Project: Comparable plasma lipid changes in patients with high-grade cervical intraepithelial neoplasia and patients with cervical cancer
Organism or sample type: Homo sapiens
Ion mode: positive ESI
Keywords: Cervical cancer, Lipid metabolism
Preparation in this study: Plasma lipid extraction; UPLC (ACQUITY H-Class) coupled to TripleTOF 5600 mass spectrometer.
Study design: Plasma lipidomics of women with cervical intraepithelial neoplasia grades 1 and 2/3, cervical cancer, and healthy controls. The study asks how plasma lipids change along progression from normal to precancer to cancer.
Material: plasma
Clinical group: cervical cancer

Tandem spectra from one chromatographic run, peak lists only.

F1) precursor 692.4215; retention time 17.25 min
[692.4310,100] | [692.4198,62] | [414.2802,38] | [414.2687,57] | [414.2544,24] | [413.2571,19] | [302.1463,24]

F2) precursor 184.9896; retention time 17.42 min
[184.9883,100] | [166.9636,28] | [142.9749,28] | [142.9614,28] | [142.9412,28] | [126.0907,28] | [84.0851,72] | [84.0812,28]

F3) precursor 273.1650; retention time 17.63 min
[273.1622,100] | [215.0066,18] | [215.0024,15] | [59.0602,3]

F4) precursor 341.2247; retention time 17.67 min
[341.2216,100] | [280.9394,39] | [239.0896,61] | [239.0786,39] | [179.0262,80] | [59.0700,39] | [59.0635,61]

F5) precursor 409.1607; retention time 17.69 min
[409.1654,95] | [409.1568,100] | [392.3064,5] | [392.2756,10] | [351.1768,15] | [351.1636,10] | [244.9536,10]

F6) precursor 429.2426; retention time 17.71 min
[429.2404,100] | [59.0646,9]

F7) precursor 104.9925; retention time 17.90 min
[104.9949,100] | [104.9921,97] | [77.0385,5] | [76.9666,3] | [64.0192,3] | [62.9901,5] | [61.0021,3]

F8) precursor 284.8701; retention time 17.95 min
[284.8726,100] | [164.9307,15] | [164.9234,65] | [164.9198,50] | [164.9144,45] | [63.0080,5]

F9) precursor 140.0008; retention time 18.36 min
[140.0004,38] | [99.0910,6] | [99.0123,7] | [98.9814,42] | [98.9785,52] | [98.9743,100] | [98.0768,7] | [58.0688,6] | [54.9947,6] | [54.9874,3]

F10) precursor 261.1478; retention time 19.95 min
[200.9733,100] | [200.9632,32] | [200.9192,32] | [200.8811,32] | [198.8158,32] | [177.1029,32] | [174.9378,32] | [174.1109,32] | [172.9384,32] | [160.0051,32] | [157.0308,32] | [156.9972,32] | [114.0645,32] | [113.0632,32] | [59.0623,32]
